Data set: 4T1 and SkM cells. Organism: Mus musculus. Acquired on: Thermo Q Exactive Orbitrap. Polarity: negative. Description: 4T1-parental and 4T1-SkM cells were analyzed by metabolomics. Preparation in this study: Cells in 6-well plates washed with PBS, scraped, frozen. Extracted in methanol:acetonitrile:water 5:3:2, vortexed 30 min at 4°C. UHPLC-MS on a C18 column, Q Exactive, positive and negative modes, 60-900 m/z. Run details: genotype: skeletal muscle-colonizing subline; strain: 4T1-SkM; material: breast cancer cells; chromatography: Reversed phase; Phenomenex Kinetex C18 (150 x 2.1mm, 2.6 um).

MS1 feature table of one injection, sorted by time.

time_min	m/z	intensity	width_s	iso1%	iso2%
1.90	378.295	6.7e3	3	-	-
1.90	211.127	6.5e3	6	-	-
1.91	277.145	3.5e4	2	-	-
1.91	601.324	3.4e4	3	-	-
1.91	337.185	2.7e4	2	-	-
1.91	287.150	1.5e4	2	-	-
1.91	147.945	1.5e4	14	-	-
1.91	306.229	1.2e4	9	-	-
1.91	162.967	8.9e3	7	-	-
1.91	319.195	6.9e3	8	-	-
1.91	350.255	5.0e3	4	-	-
1.92	393.172	4.4e4	3	-	-
1.92	156.066	3.9e4	3	-	-
1.92	377.233	2.5e4	2	-	-
1.92	283.192	7.3e4	3	23	-
1.92	168.029	3.1e4	2	-	-
1.92	323.190	2.4e4	1	-	-
1.92	419.247	2.3e4	10	-	-
1.92	435.242	1.4e4	13	-	-
1.92	566.347	1.2e4	4	-	-
1.92	299.116	9.4e3	3	-	-
1.92	248.582	8.1e3	4	-	-
1.92	285.108	7.8e3	3	-	-
1.92	133.991	7.8e3	8	-	-
1.92	392.291	7.1e3	10	-	-
1.92	287.223	6.3e3	9	-	-
1.92	391.234	6.0e3	7	-	-
1.92	419.300	5.8e3	3	-	-
1.92	580.361	5.8e3	4	-	-
1.92	431.246	5.2e3	3	-	-
1.93	169.086	5.0e4	2	-	-
1.93	806.583	3.8e4	9	-	-
1.93	779.564	3.4e4	7	-	-
1.93	269.212	2.5e4	3	-	-
1.93	845.612	2.4e4	7	30	-
1.93	125.096	2.3e4	2	-	-
1.93	298.123	1.4e4	7	-	-
1.93	303.200	1.4e4	3	-	-
1.93	788.545	1.3e4	8	-	-
1.93	872.564	1.2e4	7	-	-
1.93	417.232	1.2e4	10	-	-
1.93	105.959	1.2e4	12	-	-
1.93	334.260	1.1e4	10	-	-
1.93	355.249	9.3e3	2	-	-
1.93	271.228	9.1e3	8	-	-
1.93	788.582	8.9e3	7	-	-
1.93	305.179	8.6e3	9	-	-
1.93	857.675	8.4e3	9	-	-
1.93	153.868	7.9e3	6	-	-
1.93	473.220	5.4e3	3	-	-
1.93	138.889	5.4e3	9	-	-
1.94	215.165	6.9e4	3	14	-
1.94	307.195	3.2e4	3	-	-
1.94	792.577	3.2e4	6	44	-
1.94	407.188	2.4e4	2	-	-
1.94	161.913	9.4e3	10	-	-
1.94	762.565	6.7e3	7	-	-
1.94	199.133	8.5e4	8	13	-
1.94	337.206	5.8e4	1	-	-
1.95	830.592	9.5e4	10	55	18
1.95	389.274	7.8e4	17	-	-
1.95	379.249	7.4e4	1	-	-
1.95	148.906	7.2e4	3	-	-
1.95	778.561	7.0e4	8	-	-
1.95	405.268	5.5e4	13	26	-
1.95	417.211	5.0e4	1	-	-
1.95	257.176	4.5e4	2	-	-
1.95	371.138	2.9e4	13	-	-
1.95	185.154	2.5e4	21	-	-
1.95	475.197	2.4e4	3	-	-
1.95	419.284	2.3e4	14	31	-
1.95	227.201	2.2e4	14	-	-
1.95	180.033	2.2e4	10	-	-
1.95	357.247	1.9e4	11	-	-
1.95	371.084	1.8e4	7	-	-
1.95	417.268	1.6e4	14	-	-
1.95	341.091	1.4e4	9	-	-
1.95	794.548	1.4e4	11	-	-
1.95	407.283	1.4e4	22	-	-
1.95	359.263	1.4e4	11	-	-
1.95	243.196	1.3e4	8	-	-
1.95	219.087	1.2e4	8	-	-
1.95	291.162	1.2e4	7	-	-
1.95	256.236	1.2e4	7	-	-
1.95	856.608	1.2e4	6	44	-
1.95	775.597	1.2e4	8	-	-
1.95	332.174	1.2e4	3	-	-
1.95	325.166	1.2e4	2	-	-
1.95	353.217	1.1e4	2	-	-
1.95	780.567	1.0e4	6	-	-
1.95	279.091	1.0e4	8	-	-
1.95	297.083	9.6e3	10	-	-
1.95	445.138	9.4e3	10	-	-
1.95	377.273	9.0e3	14	-	-
1.95	353.182	7.8e3	8	-	-
1.95	297.207	7.6e3	5	-	-
1.95	129.975	7.4e3	7	-	-
1.95	373.242	7.2e3	8	-	-
1.95	361.241	6.4e3	5	-	-
1.95	387.258	6.1e3	6	-	-
